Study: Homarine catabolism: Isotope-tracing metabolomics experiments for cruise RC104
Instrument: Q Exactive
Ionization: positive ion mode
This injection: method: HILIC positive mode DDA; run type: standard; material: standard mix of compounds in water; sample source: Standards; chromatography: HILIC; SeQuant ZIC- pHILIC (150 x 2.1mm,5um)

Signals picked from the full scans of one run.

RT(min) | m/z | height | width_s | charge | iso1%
23.49 | 232.1158 | 8.2e3 | 7 | - | -
23.49 | 111.5411 | 7.4e3 | 9 | - | -
23.49 | 362.9272 | 6.7e3 | 11 | - | -
23.51 | 236.0737 | 2.4e4 | 20 | - | -
23.51 | 156.9826 | 2.3e4 | 15 | - | -
23.51 | 77.0392 | 2.1e4 | 12 | - | -
23.51 | 283.9539 | 1.3e4 | 121 | - | -
23.51 | 178.1590 | 7.7e3 | 8 | - | -
23.54 | 142.0054 | 1.9e4 | 9 | - | -
23.54 | 144.0366 | 8.6e3 | 23 | - | -
23.54 | 174.1237 | 7.2e3 | 8 | - | -
23.54 | 81.5211 | 6.7e3 | 23 | - | -
23.56 | 206.9340 | 1.3e4 | 47 | - | -
23.56 | 199.1804 | 8.0e3 | 14 | - | -
23.56 | 232.9375 | 6.8e3 | 11 | - | -
23.56 | 144.1019 | 6.5e3 | 11 | - | -
23.58 | 311.9661 | 1.5e4 | 62 | - | -
23.58 | 101.0795 | 7.2e3 | 10 | - | -
23.58 | 128.0819 | 6.5e3 | 10 | - | -
23.61 | 200.9968 | 1.1e4 | 53 | - | -
23.61 | 197.9720 | 1.1e4 | 38 | - | -
23.61 | 186.0360 | 1.1e4 | 30 | - | -
23.61 | 233.1226 | 9.0e3 | 11 | - | -
23.63 | 105.0449 | 1.7e4 | 27 | - | -
23.63 | 258.9873 | 1.1e4 | 72 | - | -
23.63 | 214.1473 | 6.8e3 | 19 | - | -
23.65 | 98.9905 | 1.3e4 | 8 | - | -
23.65 | 115.9643 | 1.2e4 | 23 | - | -
23.65 | 134.9635 | 1.1e4 | 12 | - | -
23.65 | 150.9765 | 9.0e3 | 10 | - | -
23.68 | 237.9540 | 1.1e4 | 23 | - | -
23.68 | 140.1263 | 1.0e4 | 56 | - | -
23.68 | 104.1074 | 8.7e3 | 16 | - | -
23.68 | 224.9873 | 7.2e3 | 8 | - | -
23.68 | 181.9389 | 6.6e3 | 11 | - | -
23.70 | 156.9907 | 2.4e4 | 20 | - | -
23.70 | 158.9861 | 1.1e4 | 14 | - | -
23.70 | 327.9436 | 8.3e3 | 19 | - | -
23.72 | 137.0501 | 3.4e4 | 72 | - | -
23.72 | 125.0710 | 2.0e4 | 258 | - | -
23.72 | 102.5359 | 1.5e4 | 85 | - | -
23.72 | 98.9905 | 1.4e4 | 5 | - | -
23.72 | 214.9008 | 1.2e4 | 19 | - | -
23.72 | 74.0636 | 1.1e4 | 7 | - | -
23.74 | 60.0645 | 1.4e4 | 46 | - | -
23.74 | 228.9341 | 9.5e3 | 36 | - | -
23.74 | 303.9261 | 7.4e3 | 13 | - | -
23.74 | 119.9949 | 7.2e3 | 15 | - | -
23.74 | 126.0350 | 7.2e3 | 12 | - | -
23.76 | 156.9826 | 1.9e4 | 12 | - | -
23.76 | 220.9901 | 8.1e3 | 8 | - | -
23.76 | 151.0965 | 7.9e3 | 24 | - | -
23.78 | 388.8958 | 1.3e4 | 39 | - | -
23.80 | 345.9157 | 1.2e4 | 78 | - | -
23.80 | 350.8986 | 1.1e4 | 23 | - | -
23.80 | 127.1118 | 1.0e4 | 7 | - | -
23.80 | 258.9287 | 9.7e3 | 61 | - | -
23.80 | 262.9095 | 8.1e3 | 15 | - | -
23.80 | 156.9869 | 7.5e3 | 7 | - | -
23.83 | 117.1389 | 1.3e4 | 120 | - | -
23.83 | 300.9045 | 1.2e4 | 17 | - | -
23.83 | 322.9241 | 1.2e4 | 27 | - | -
23.83 | 91.0547 | 1.1e4 | 27 | - | -
23.83 | 245.9685 | 1.0e4 | 32 | - | -
23.83 | 118.9897 | 8.3e3 | 20 | - | -
23.83 | 268.9310 | 7.6e3 | 24 | - | -
23.83 | 149.1173 | 7.6e3 | 19 | - | -
23.85 | 285.9276 | 1.0e4 | 25 | - | -
23.85 | 286.9243 | 9.9e3 | 20 | - | -
23.85 | 165.0121 | 8.8e3 | 12 | - | -
23.85 | 155.9486 | 7.9e3 | 25 | - | -
23.88 | 214.2533 | 2.6e4 | 27 | - | -
23.88 | 234.9177 | 1.7e4 | 21 | - | -
23.88 | 74.0635 | 1.4e4 | 15 | - | -
23.88 | 113.0443 | 1.2e4 | 9 | - | -
23.88 | 199.9628 | 1.1e4 | 40 | - | -
23.88 | 140.1263 | 1.1e4 | 32 | - | -
23.88 | 304.9262 | 9.1e3 | 20 | - | -
23.88 | 129.0659 | 9.0e3 | 12 | - | -
23.88 | 182.9660 | 8.5e3 | 9 | - | -
23.90 | 77.0392 | 2.6e4 | 20 | - | -
23.90 | 142.0038 | 2.2e4 | 28 | - | -
23.90 | 368.8965 | 1.0e4 | 18 | - | -
23.90 | 200.0342 | 8.7e3 | 27 | - | -
23.90 | 327.9176 | 8.6e3 | 19 | - | -
23.92 | 142.0052 | 3.2e4 | 36 | - | -
23.92 | 304.9018 | 1.2e4 | 21 | - | -
23.92 | 310.9061 | 9.4e3 | 17 | - | -
23.92 | 298.9211 | 8.6e3 | 24 | - | -
23.92 | 305.9357 | 8.3e3 | 31 | - | -
23.92 | 88.0235 | 7.2e3 | 16 | - | -
23.92 | 123.0098 | 7.1e3 | 31 | - | -
23.94 | 105.0450 | 2.4e4 | 16 | - | -
23.94 | 221.9867 | 1.2e4 | 43 | - | -
23.94 | 114.9681 | 9.0e3 | 33 | - | -
23.94 | 392.8553 | 8.1e3 | 18 | - | -
23.94 | 107.0859 | 7.2e3 | 12 | - | -
23.97 | 224.9412 | 1.6e4 | 36 | - | -
23.97 | 201.9936 | 1.5e4 | 51 | - | -
23.97 | 220.9439 | 1.1e4 | 20 | - | -
